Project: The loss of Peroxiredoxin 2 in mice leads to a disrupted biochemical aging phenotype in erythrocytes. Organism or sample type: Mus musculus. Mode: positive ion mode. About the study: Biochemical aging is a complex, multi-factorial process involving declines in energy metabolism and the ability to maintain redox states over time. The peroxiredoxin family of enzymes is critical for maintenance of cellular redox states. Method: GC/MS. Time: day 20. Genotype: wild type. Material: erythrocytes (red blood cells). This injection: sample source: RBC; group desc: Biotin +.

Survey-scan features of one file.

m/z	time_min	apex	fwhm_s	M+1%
145.1	11.36	4.2e5	1	-
117.0	11.36	1.4e6	1	13
129.1	11.36	5.4e5	1	-
73.1	11.55	5.8e5	2	-
147.1	11.55	4.1e5	3	-
204.2	11.58	5.9e5	1	23
147.1	11.58	4.8e5	3	-
92.1	11.63	4.5e6	1	10
91.1	11.63	3.5e6	1	-
274.3	11.63	8.1e5	2	21
57.2	11.63	5.1e5	1	7
133.1	11.63	4.9e5	1	-
105.1	11.63	4.0e5	1	-
55.1	11.63	3.7e5	1	-
71.1	11.63	3.3e5	1	-
299.1	11.93	1.0e6	1	24
297.0	11.93	4.0e5	1	33
73.0	11.93	8.0e5	1	-
73.1	12.02	9.1e5	1	-
75.0	12.07	4.8e5	3	-
117.0	12.07	3.1e5	1	-
341.3	12.15	7.7e5	2	31
73.0	12.16	1.4e6	1	-
117.1	12.16	1.0e6	1	11
75.1	12.16	7.3e5	1	7
129.1	12.16	5.7e5	1	15
132.1	12.16	4.1e5	1	-
145.1	12.16	3.6e5	1	-
92.1	12.41	3.7e6	1	9
91.1	12.41	3.0e6	1	-
302.3	12.41	7.2e5	1	20
57.1	12.41	4.2e5	1	10
105.1	12.41	3.8e5	1	-
133.1	12.41	3.4e5	1	15
71.1	12.41	3.2e5	1	-
55.1	12.41	3.0e5	1	-
147.1	12.58	3.1e5	15	-
204.2	12.58	3.0e5	1	22
73.0	12.58	6.5e5	3	-
75.1	12.59	4.5e5	2	12
